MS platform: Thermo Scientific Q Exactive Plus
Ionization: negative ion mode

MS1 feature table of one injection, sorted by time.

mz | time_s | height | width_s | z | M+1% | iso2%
505.3170 | 785 | 1.7e5 | 5 | - | - | -
577.4109 | 785 | 1.0e5 | 8 | - | - | -
720.1788 | 786 | 7.5e5 | 3 | 1 | 19 | -
87.1765 | 786 | 7.1e5 | 2 | - | - | -
84.0076 | 786 | 4.8e5 | 9 | 1 | 10 | -
634.1457 | 786 | 3.9e5 | 3 | - | - | -
698.1572 | 786 | 3.7e5 | 3 | - | - | -
570.1335 | 786 | 3.0e5 | 4 | - | - | -
673.1450 | 786 | 2.9e5 | 4 | - | - | -
97.8226 | 786 | 2.7e5 | 3 | - | - | -
433.2959 | 786 | 2.5e5 | 10 | 1 | 34 | -
109.3239 | 786 | 2.3e5 | 3 | - | - | -
671.1389 | 786 | 2.1e5 | 4 | - | - | -
868.6214 | 786 | 2.0e5 | 5 | - | - | -
569.4057 | 786 | 1.9e5 | 8 | - | - | -
561.3424 | 786 | 1.3e5 | 6 | - | - | -
543.3904 | 786 | 1.2e5 | 4 | - | - | -
391.5342 | 786 | 1.1e5 | 3 | - | - | -
436.3154 | 786 | 9.9e4 | 3 | - | - | -
479.3738 | 786 | 9.7e4 | 10 | - | - | -
477.3222 | 787 | 8.1e5 | 26 | 1 | 30 | -
87.2896 | 787 | 6.7e5 | 3 | - | - | -
525.3804 | 787 | 6.0e5 | 12 | 1 | 26 | -
491.2103 | 787 | 5.9e5 | 4 | 1 | 26 | -
551.3956 | 787 | 4.9e5 | 27 | 1 | 39 | -
541.3752 | 787 | 4.5e5 | 5 | - | - | -
467.3201 | 787 | 4.5e5 | 54 | - | - | -
549.3798 | 787 | 4.4e5 | 9 | 1 | 30 | -
567.3905 | 787 | 3.7e5 | 8 | 1 | 46 | -
565.3746 | 787 | 3.3e5 | 49 | - | - | -
471.3329 | 787 | 3.3e5 | 4 | 1 | 48 | -
97.4400 | 787 | 3.3e5 | 5 | - | - | -
553.4113 | 787 | 2.9e5 | 4 | 1 | 33 | -
547.3640 | 787 | 2.7e5 | 6 | 1 | 31 | -
532.2133 | 787 | 2.5e5 | 4 | - | - | -
483.2725 | 787 | 2.5e5 | 6 | - | - | -
515.3036 | 787 | 2.4e5 | 3 | - | - | -
187.9419 | 787 | 2.4e5 | 6 | - | - | -
455.3380 | 787 | 2.3e5 | 6 | - | - | -
117.9286 | 787 | 2.2e5 | 63 | - | - | -
602.4458 | 787 | 2.0e5 | 6 | 1 | 23 | -
527.3049 | 787 | 1.9e5 | 12 | 1 | 36 | -
409.2962 | 787 | 1.7e5 | 10 | - | - | -
513.2889 | 787 | 1.6e5 | 5 | - | - | -
810.5731 | 787 | 1.5e5 | 5 | 1 | 39 | -
621.4372 | 787 | 1.4e5 | 5 | - | - | -
819.5786 | 787 | 1.4e5 | 3 | - | - | -
470.3203 | 787 | 1.4e5 | 3 | - | - | -
595.4214 | 787 | 1.4e5 | 5 | - | - | -
837.5441 | 787 | 1.2e5 | 4 | - | - | -
796.5575 | 787 | 1.2e5 | 53 | 1 | 74 | -
507.3104 | 787 | 1.2e5 | 6 | - | - | -
593.4056 | 787 | 1.2e5 | 5 | - | - | -
828.6676 | 787 | 1.1e5 | 4 | - | - | -
535.3640 | 787 | 1.1e5 | 6 | - | - | -
89.6204 | 787 | 1.0e5 | 3 | - | - | -
492.3048 | 787 | 1.0e5 | 4 | - | - | -
637.4322 | 787 | 1.0e5 | 6 | - | - | -
641.4634 | 787 | 1.0e5 | 6 | - | - | -
397.2599 | 787 | 1.0e5 | 5 | - | - | -
461.2913 | 787 | 1.0e5 | 7 | - | - | -
232.9317 | 787 | 9.5e4 | 5 | - | - | -
474.2858 | 788 | 6.8e5 | 2 | 1 | 33 | -
803.5678 | 788 | 4.6e5 | 3 | - | - | -
97.4390 | 788 | 3.5e5 | 6 | - | - | -
827.1859 | 788 | 2.7e5 | 4 | - | - | -
590.4788 | 788 | 2.4e5 | 10 | 1 | 51 | -
503.3379 | 788 | 2.2e5 | 26 | 1 | 28 | -
801.1931 | 788 | 1.7e5 | 10 | - | - | -
499.3648 | 788 | 1.5e5 | 17 | 1 | 51 | -
463.3062 | 788 | 1.2e5 | 6 | - | - | -
545.3474 | 788 | 1.1e5 | 39 | 1 | 47 | -
738.5084 | 788 | 1.1e5 | 5 | - | - | -
531.2034 | 788 | 9.5e4 | 5 | - | - | -
498.2836 | 788 | 5.6e5 | 5 | 1 | 28 | -
476.2632 | 788 | 4.1e5 | 6 | 1 | 26 | -
699.1372 | 788 | 2.7e5 | 5 | - | - | -
487.3427 | 788 | 2.7e5 | 3 | - | - | -
537.2158 | 788 | 2.0e5 | 6 | 1 | 29 | 55
737.1576 | 788 | 1.9e5 | 11 | - | - | -
449.2436 | 788 | 1.7e5 | 6 | - | - | -
639.1200 | 788 | 1.0e5 | 6 | - | - | -
495.2794 | 788 | 9.6e4 | 10 | - | - | -
709.5046 | 789 | 4.5e5 | 2 | - | - | -
392.2629 | 789 | 3.4e5 | 6 | 1 | 29 | -
527.2604 | 789 | 2.4e5 | 8 | - | - | -
527.3394 | 789 | 2.3e5 | 6 | 1 | 35 | -
285.2072 | 789 | 1.4e5 | 3 | - | - | -
443.3489 | 789 | 1.3e5 | 2 | - | - | -
762.1928 | 789 | 9.6e4 | 4 | - | - | -
535.3100 | 790 | 9.4e5 | 6 | 1 | 33 | -
317.2121 | 790 | 8.3e5 | 3 | 1 | 19 | -
656.1661 | 790 | 6.1e5 | 7 | 1 | 23 | -
745.1802 | 790 | 5.0e5 | 4 | - | - | -
335.2230 | 790 | 4.7e5 | 4 | - | - | -
575.1194 | 790 | 4.2e5 | 2 | 1 | 39 | -
385.1997 | 790 | 2.3e5 | 3 | 1 | 19 | -
363.2177 | 790 | 1.9e5 | 3 | - | - | -
784.2138 | 790 | 1.9e5 | 5 | - | - | -
433.3322 | 790 | 1.5e5 | 5 | 1 | 38 | -
496.2674 | 790 | 1.3e5 | 3 | - | - | -
559.3117 | 791 | 4.1e5 | 2 | 1 | 25 | -
420.2393 | 791 | 1.6e5 | 3 | - | - | -
323.2230 | 791 | 1.5e5 | 3 | - | - | -
468.3234 | 791 | 1.2e5 | 81 | - | - | -
431.2801 | 791 | 1.1e5 | 9 | - | - | -
397.2054 | 791 | 1.0e5 | 4 | - | - | -
614.1227 | 792 | 6.5e5 | 2 | - | - | -
595.2890 | 792 | 5.1e5 | 4 | 1 | 29 | -
377.2335 | 792 | 3.7e5 | 3 | 1 | 25 | -
504.3695 | 792 | 3.0e5 | 3 | - | - | -
146.9660 | 792 | 2.3e5 | 10 | - | - | -
827.6641 | 792 | 2.0e5 | 3 | - | - | -
277.1446 | 792 | 1.9e5 | 3 | - | - | -
763.1717 | 792 | 1.8e5 | 4 | 1 | 34 | -
665.1198 | 792 | 1.4e5 | 2 | - | - | -
523.2738 | 792 | 1.2e5 | 4 | 1 | 31 | -
333.1355 | 792 | 9.5e4 | 4 | - | - | -
447.3117 | 792 | 6.7e5 | 3 | 1 | 29 | -
520.3644 | 792 | 3.5e5 | 4 | 1 | 29 | -
146.9386 | 792 | 3.3e5 | 29 | - | - | -
809.2164 | 792 | 2.4e5 | 6 | 1 | 32 | -
499.3100 | 793 | 8.7e5 | 4 | 1 | 28 | 13
464.1597 | 793 | 4.3e5 | 3 | 1 | 28 | -
538.3540 | 793 | 2.2e5 | 4 | - | - | -
425.1491 | 793 | 2.2e5 | 3 | - | - | -
361.1328 | 793 | 1.5e5 | 3 | - | - | -
407.1384 | 793 | 1.0e5 | 3 | - | - | -
681.1676 | 794 | 8.9e5 | 8 | 1 | 25 | -
720.1787 | 794 | 4.4e5 | 4 | - | - | -
698.1579 | 794 | 2.0e5 | 5 | 1 | 30 | -
534.3439 | 794 | 1.6e5 | 3 | 1 | 31 | -
407.1867 | 794 | 1.3e5 | 2 | - | - | -
491.3375 | 794 | 1.4e5 | 4 | - | - | -
827.1861 | 794 | 1.3e5 | 4 | 1 | 27 | -
541.3200 | 795 | 7.4e5 | 5 | 1 | 34 | -
270.2076 | 795 | 5.6e5 | 4 | 1 | 14 | -
311.2229 | 795 | 2.6e5 | 5 | 1 | 17 | -
738.3917 | 795 | 2.4e5 | 3 | 1 | 40 | -
419.2804 | 795 | 1.9e5 | 2 | 1 | 28 | -
155.8742 | 795 | 9.5e4 | 10 | - | - | -
700.1559 | 796 | 9.8e5 | 3 | 1 | 25 | -
678.1351 | 796 | 4.8e5 | 3 | - | - | -
767.3903 | 796 | 1.3e5 | 3 | - | - | -
729.1324 | 796 | 1.1e5 | 3 | - | - | -
190.9285 | 796 | 6.0e5 | 28 | - | - | -
341.2696 | 796 | 1.6e5 | 5 | - | - | -
185.9496 | 796 | 1.5e5 | 27 | - | - | -
241.1810 | 796 | 9.4e4 | 3 | - | - | -
297.1530 | 797 | 7.9e5 | 14 | 1 | 17 | 5
745.1800 | 797 | 5.6e5 | 5 | 1 | 25 | -
784.2136 | 797 | 3.0e5 | 5 | 1 | 29 | -
762.1922 | 797 | 1.6e5 | 4 | 1 | 26 | -
550.1105 | 797 | 1.5e5 | 5 | - | - | -
293.2122 | 797 | 1.5e5 | 3 | - | - | -
549.2890 | 798 | 6.0e5 | 4 | 1 | 29 | -
505.3536 | 798 | 3.9e5 | 44 | 1 | 33 | -
559.2762 | 798 | 3.0e5 | 3 | - | - | -
537.2943 | 798 | 2.1e5 | 2 | - | - | -
552.2029 | 798 | 1.7e5 | 2 | - | - | -
498.3525 | 798 | 1.6e5 | 4 | - | - | -
497.2943 | 798 | 1.5e5 | 5 | 1 | 28 | -
588.2529 | 798 | 1.5e5 | 2 | - | - | -
439.2464 | 798 | 1.4e5 | 5 | - | - | -
536.3591 | 798 | 1.3e5 | 3 | - | - | -
463.3792 | 798 | 1.1e5 | 4 | 1 | 28 | -
255.2328 | 798 | 1.1e5 | 5 | - | - | -
764.1903 | 799 | 7.8e5 | 3 | 1 | 29 | -
759.5329 | 799 | 1.2e5 | 7 | 1 | 46 | -
469.3645 | 799 | 9.7e4 | 3 | - | - | -
339.2153 | 799 | 3.0e5 | 4 | - | - | -
572.1310 | 799 | 2.4e5 | 5 | 1 | 17 | -
315.2539 | 799 | 1.8e5 | 4 | - | - | -
766.5820 | 799 | 1.7e5 | 2 | - | - | -
493.3532 | 799 | 1.2e5 | 15 | 1 | 36 | -
947.6467 | 799 | 1.2e5 | 3 | - | - | -
485.3481 | 799 | 1.2e5 | 3 | - | - | -
365.2697 | 799 | 1.0e5 | 5 | - | - | -
608.3181 | 800 | 8.1e5 | 3 | 1 | 30 | 4
579.3413 | 800 | 8.0e5 | 3 | 1 | 29 | 6
614.1227 | 800 | 5.2e5 | 4 | 1 | 16 | -
809.2160 | 800 | 3.7e5 | 6 | 1 | 32 | -
1035.7030 | 800 | 2.3e5 | 2 | 1 | 61 | -
557.3204 | 800 | 2.0e5 | 3 | 1 | 19 | -
848.2526 | 800 | 1.8e5 | 5 | 1 | 27 | -
480.3080 | 800 | 1.8e5 | 3 | - | - | -
647.3288 | 800 | 1.5e5 | 4 | 1 | 27 | -
676.3049 | 800 | 1.3e5 | 4 | 1 | 28 | -
587.1039 | 800 | 1.1e5 | 4 | - | - | -
530.3016 | 800 | 1.0e5 | 3 | - | - | -
333.2072 | 800 | 1.0e5 | 3 | - | - | -
361.2596 | 800 | 1.0e5 | 3 | - | - | -
789.1927 | 801 | 6.1e5 | 2 | 1 | 29 | -
828.2050 | 801 | 3.8e5 | 2 | 1 | 29 | -
465.3221 | 801 | 1.7e5 | 4 | 1 | 31 | -
295.2278 | 801 | 6.1e5 | 3 | 1 | 18 | -
806.1832 | 801 | 1.5e5 | 2 | - | - | -
571.2889 | 801 | 1.2e5 | 5 | 1 | 34 | -
496.2680 | 802 | 1.0e6 | 4 | 1 | 24 | 4
313.2385 | 802 | 2.1e5 | 3 | - | - | -
873.2558 | 802 | 1.9e5 | 5 | 1 | 28 | -
912.2685 | 802 | 9.5e4 | 6 | - | - | -
520.3640 | 803 | 1.4e5 | 3 | 1 | 40 | -
678.1351 | 803 | 7.3e5 | 4 | 1 | 22 | -
853.2319 | 803 | 2.3e5 | 2 | 1 | 29 | -
651.1163 | 803 | 1.5e5 | 4 | 1 | 21 | 33
529.3013 | 803 | 1.4e5 | 3 | - | - | -
571.1391 | 803 | 1.2e5 | 2 | - | - | -
192.9288 | 803 | 1.2e5 | 38 | - | - | -
892.2450 | 803 | 1.1e5 | 3 | 1 | 40 | -
729.1324 | 803 | 1.1e5 | 4 | - | - | -
581.0135 | 804 | 1.6e5 | 2 | - | - | -
491.3375 | 804 | 1.5e5 | 6 | 1 | 39 | -
583.0107 | 804 | 9.8e4 | 2 | - | - | -
411.3593 | 804 | 2.9e5 | 3 | 1 | 27 | -
221.1548 | 804 | 2.8e5 | 3 | - | - | -
361.2597 | 804 | 1.2e5 | 2 | - | - | -
725.3963 | 805 | 1.6e5 | 4 | 1 | 38 | -
285.2073 | 805 | 1.1e5 | 3 | - | - | -
329.2158 | 805 | 1.1e5 | 8 | 1 | 17 | -
937.2721 | 805 | 9.6e4 | 6 | 1 | 38 | -
537.2888 | 805 | 9.4e4 | 5 | 1 | 26 | -
635.1518 | 806 | 6.1e5 | 2 | - | - | -
742.1477 | 806 | 4.5e5 | 4 | 1 | 23 | -
101.9808 | 806 | 3.3e5 | 35 | - | - | -
674.1627 | 806 | 2.4e5 | 2 | - | - | -
561.3269 | 806 | 1.4e5 | 3 | - | - | -
652.1423 | 806 | 1.2e5 | 2 | - | - | -
124.0015 | 807 | 9.8e5 | 5 | 1 | 3 | -
621.1245 | 807 | 6.7e5 | 2 | 1 | 38 | -
1197.2748 | 807 | 4.4e5 | 2 | 1 | 68 | -
191.0075 | 807 | 4.0e5 | 12 | - | - | -
485.1157 | 807 | 1.6e5 | 4 | 1 | 32 | -
389.1969 | 807 | 1.6e5 | 2 | - | - | -
275.1687 | 807 | 1.4e5 | 5 | - | - | -
80.0118 | 807 | 1.2e5 | 5 | - | - | -
645.0258 | 807 | 1.1e5 | 2 | - | - | -
793.1679 | 807 | 1.0e5 | 4 | 1 | 25 | -
379.2489 | 808 | 4.8e5 | 3 | 1 | 22 | -
478.2938 | 808 | 4.4e5 | 5 | 1 | 29 | -
715.1286 | 808 | 1.2e5 | 4 | - | - | -
80.5754 | 808 | 1.0e5 | 4 | - | - | -
784.2138 | 808 | 9.8e4 | 4 | 1 | 24 | -
173.9262 | 808 | 9.7e4 | 39 | - | - | -
828.2048 | 808 | 7.9e5 | 5 | 1 | 33 | 5
461.3273 | 808 | 2.7e5 | 16 | 1 | 32 | -
472.3643 | 808 | 1.7e5 | 4 | 1 | 30 | -
258.9159 | 808 | 1.1e5 | 27 | - | - | -
247.1704 | 809 | 7.8e5 | 3 | - | - | -
699.1642 | 809 | 5.7e5 | 3 | - | - | -
303.2177 | 809 | 4.2e5 | 3 | - | - | -
243.1966 | 809 | 4.2e5 | 3 | - | - | -
738.1752 | 809 | 4.0e5 | 3 | 1 | 27 | -
806.1835 | 809 | 3.9e5 | 5 | 1 | 30 | -
469.2571 | 809 | 1.7e5 | 7 | 1 | 26 | -
716.1552 | 809 | 1.7e5 | 3 | - | - | -
405.2647 | 809 | 1.4e5 | 4 | - | - | -
477.3583 | 809 | 1.1e5 | 14 | 1 | 35 | -
779.1636 | 809 | 1.0e5 | 4 | - | - | -
267.1967 | 809 | 9.8e4 | 8 | - | - | -
566.3462 | 810 | 7.8e5 | 5 | 1 | 32 | 7
347.2440 | 810 | 7.0e5 | 3 | - | - | -
479.3219 | 810 | 1.7e5 | 4 | - | - | -
543.3360 | 810 | 1.5e5 | 5 | 1 | 26 | -
293.2123 | 810 | 1.2e5 | 10 | - | - | -
391.2703 | 811 | 4.7e5 | 4 | - | - | -
802.2106 | 811 | 3.3e5 | 4 | - | - | -
291.1967 | 811 | 3.2e5 | 4 | - | - | -
435.2964 | 811 | 2.9e5 | 4 | - | - | -
529.3016 | 811 | 2.8e5 | 3 | - | - | -
508.3559 | 811 | 1.0e5 | 40 | 1 | 25 | -
853.2316 | 812 | 9.1e5 | 4 | 1 | 28 | -
892.2450 | 812 | 4.4e5 | 4 | 1 | 32 | 4
763.1988 | 812 | 3.6e5 | 4 | - | - | -
870.2228 | 812 | 2.4e5 | 4 | 1 | 32 | -
371.2800 | 812 | 1.2e5 | 3 | - | - | -
313.2385 | 813 | 7.3e5 | 3 | 1 | 17 | -
597.1325 | 813 | 4.7e5 | 4 | 1 | 23 | 7
561.3276 | 813 | 4.5e5 | 5 | 1 | 32 | -
495.2789 | 813 | 2.0e5 | 6 | 1 | 29 | -
537.3273 | 813 | 1.5e5 | 4 | 1 | 27 | -
636.1433 | 813 | 1.2e5 | 3 | - | - | -
466.2937 | 813 | 1.1e5 | 5 | - | - | -
917.2481 | 814 | 5.3e5 | 3 | 1 | 29 | -
373.0451 | 814 | 3.8e5 | 3 | 1 | 29 | -
956.2432 | 814 | 2.9e5 | 3 | 1 | 32 | -
827.2134 | 814 | 2.6e5 | 2 | - | - | -
866.2502 | 814 | 2.5e5 | 2 | - | - | -
307.1224 | 814 | 2.2e5 | 3 | - | - | -
934.2393 | 814 | 1.8e5 | 3 | 1 | 34 | -
844.2292 | 814 | 1.5e5 | 3 | - | - | -
276.1969 | 814 | 1.6e5 | 3 | - | - | -
365.2310 | 815 | 8.8e5 | 3 | 1 | 21 | -
700.1559 | 815 | 4.2e5 | 3 | 1 | 24 | -
541.3201 | 815 | 3.5e5 | 6 | 1 | 32 | -
678.1353 | 815 | 2.0e5 | 4 | 1 | 17 | -
343.2854 | 815 | 1.6e5 | 3 | 1 | 19 | -
343.2491 | 815 | 1.1e5 | 3 | - | - | -
397.1683 | 815 | 1.0e5 | 3 | - | - | -
981.2458 | 815 | 3.3e5 | 2 | 1 | 33 | -
930.2668 | 815 | 2.2e5 | 2 | - | - | -
891.2537 | 815 | 2.0e5 | 2 | - | - | -
433.2184 | 815 | 2.0e5 | 3 | 1 | 17 | -
908.2453 | 815 | 1.3e5 | 2 | - | - | -
1020.2587 | 815 | 1.2e5 | 4 | 1 | 36 | -
998.2364 | 815 | 1.0e5 | 3 | 1 | 34 | -
382.2595 | 815 | 9.6e4 | 2 | - | - | -
84.0090 | 816 | 9.9e5 | 16 | - | - | -
328.2495 | 816 | 9.3e5 | 3 | 1 | 22 | -
645.0262 | 816 | 1.5e5 | 2 | - | - | -
331.1919 | 816 | 1.4e5 | 3 | - | - | -
413.2657 | 816 | 9.7e4 | 3 | - | - | -
725.1575 | 816 | 8.8e5 | 4 | 1 | 24 | 4
764.1905 | 816 | 4.7e5 | 4 | 1 | 29 | -
538.1787 | 816 | 4.4e5 | 3 | 1 | 34 | 13
742.1478 | 816 | 2.9e5 | 4 | 1 | 23 | -
435.1515 | 816 | 1.4e5 | 3 | - | - | -
1045.2609 | 816 | 1.4e5 | 3 | 1 | 35 | -
366.2649 | 816 | 9.5e4 | 3 | - | - | -
285.2435 | 817 | 7.9e5 | 3 | 1 | 18 | -
421.2961 | 817 | 6.0e5 | 3 | 1 | 24 | -
146.9660 | 817 | 2.2e5 | 4 | - | - | -
284.2233 | 817 | 1.2e5 | 3 | - | - | -
443.2781 | 817 | 9.5e4 | 2 | - | - | -
234.1499 | 818 | 2.0e5 | 2 | - | - | -
507.3153 | 818 | 1.6e5 | 9 | 1 | 32 | -
709.0383 | 818 | 1.3e5 | 5 | - | - | -
409.2960 | 818 | 1.3e5 | 5 | 1 | 27 | -
351.2540 | 818 | 1.1e5 | 3 | - | - | -
789.1925 | 819 | 8.9e5 | 4 | 1 | 30 | 5
828.2046 | 819 | 5.3e5 | 3 | 1 | 31 | -
505.3015 | 819 | 4.9e5 | 3 | 1 | 28 | -
806.1832 | 819 | 2.8e5 | 3 | 1 | 22 | -
499.3098 | 819 | 2.0e5 | 16 | 1 | 34 | -
466.2935 | 819 | 1.3e5 | 4 | - | - | -
419.2803 | 819 | 1.0e5 | 4 | - | - | -
462.2989 | 820 | 2.9e5 | 4 | 1 | 30 | -
469.3161 | 820 | 1.2e5 | 3 | 1 | 30 | -
853.2316 | 820 | 6.9e5 | 4 | 1 | 28 | 6
892.2448 | 820 | 3.4e5 | 4 | 1 | 30 | -
797.5819 | 820 | 2.0e5 | 3 | 1 | 58 | 20
870.2227 | 820 | 2.1e5 | 4 | 1 | 25 | -
271.2279 | 821 | 1.6e5 | 3 | - | - | -
917.2479 | 821 | 4.1e5 | 4 | 1 | 33 | 8
956.2429 | 821 | 2.4e5 | 4 | 1 | 32 | -
151.9965 | 821 | 2.1e5 | 35 | - | - | -
469.2264 | 821 | 1.8e5 | 5 | 1 | 27 | -
248.9605 | 821 | 1.7e5 | 34 | - | - | -
934.2389 | 821 | 1.6e5 | 4 | 1 | 31 | -
219.9840 | 821 | 1.1e5 | 33 | - | - | -
212.9372 | 822 | 1.1e5 | 14 | - | - | -
482.3277 | 822 | 2.5e5 | 3 | 1 | 35 | -
567.3440 | 822 | 1.6e5 | 3 | 1 | 39 | -
363.2752 | 823 | 3.8e5 | 3 | 1 | 20 | -
243.1965 | 823 | 3.4e5 | 2 | 1 | 15 | -
981.2453 | 823 | 3.0e5 | 5 | 1 | 38 | 9
1020.2579 | 823 | 1.8e5 | 3 | 1 | 30 | -
998.2362 | 823 | 1.3e5 | 3 | 1 | 29 | -
475.3430 | 823 | 1.1e5 | 3 | 1 | 27 | -
645.3253 | 823 | 2.2e5 | 5 | 1 | 31 | 10
347.2591 | 823 | 1.7e5 | 3 | 1 | 25 | -
375.2540 | 823 | 1.1e5 | 2 | - | - | -
481.2992 | 824 | 5.3e5 | 6 | - | - | -
257.2123 | 824 | 1.7e5 | 4 | 1 | 17 | -
1084.2520 | 824 | 9.4e4 | 3 | 1 | 32 | -
419.2801 | 825 | 1.4e5 | 3 | 1 | 27 | -
165.0408 | 825 | 2.1e5 | 3 | - | - | -
399.2539 | 825 | 1.4e5 | 4 | 1 | 27 | -
482.3026 | 825 | 1.7e5 | 6 | - | - | -
1045.2603 | 826 | 2.0e5 | 4 | 1 | 38 | -
287.9714 | 826 | 1.4e5 | 18 | - | - | -
446.3123 | 826 | 1.1e5 | 4 | - | - | -
168.9867 | 826 | 9.7e4 | 45 | - | - | -
251.9481 | 826 | 9.4e4 | 18 | - | - | -
1109.2541 | 826 | 1.6e5 | 3 | 1 | 35 | -
485.3238 | 826 | 1.2e5 | 5 | 1 | 27 | -
295.2278 | 827 | 3.4e5 | 6 | 1 | 17 | -
385.2960 | 827 | 1.8e5 | 3 | 1 | 25 | -
505.3020 | 828 | 4.3e5 | 2 | 1 | 27 | -
432.2789 | 828 | 1.3e5 | 2 | - | - | -
538.3866 | 828 | 2.3e5 | 3 | 1 | 30 | -
463.3792 | 828 | 2.3e5 | 5 | 1 | 32 | 6
549.3282 | 828 | 1.7e5 | 2 | 1 | 32 | -
548.3955 | 828 | 1.1e5 | 5 | 1 | 32 | -
152.9781 | 829 | 1.5e5 | 34 | - | - | -
433.2959 | 829 | 1.3e5 | 4 | 1 | 31 | -
173.9784 | 829 | 1.1e5 | 18 | - | - | -
298.0057 | 829 | 1.0e5 | 17 | - | - | -
311.2018 | 829 | 8.9e5 | 3 | 1 | 22 | -
331.2313 | 829 | 4.2e5 | 4 | 1 | 17 | -
317.2334 | 829 | 2.9e5 | 3 | 1 | 18 | -
180.9732 | 829 | 1.7e5 | 35 | - | - | -
257.2125 | 829 | 9.9e4 | 3 | - | - | -
361.2596 | 831 | 6.5e5 | 3 | 1 | 21 | -
493.3370 | 831 | 2.9e5 | 3 | - | - | -
576.3388 | 831 | 2.2e5 | 4 | 1 | 29 | -
537.3621 | 831 | 1.4e5 | 3 | 1 | 21 | -
537.3280 | 831 | 6.9e5 | 4 | 1 | 29 | -
301.1660 | 831 | 6.7e5 | 3 | 1 | 13 | -
405.2856 | 831 | 4.9e5 | 3 | 1 | 24 | -
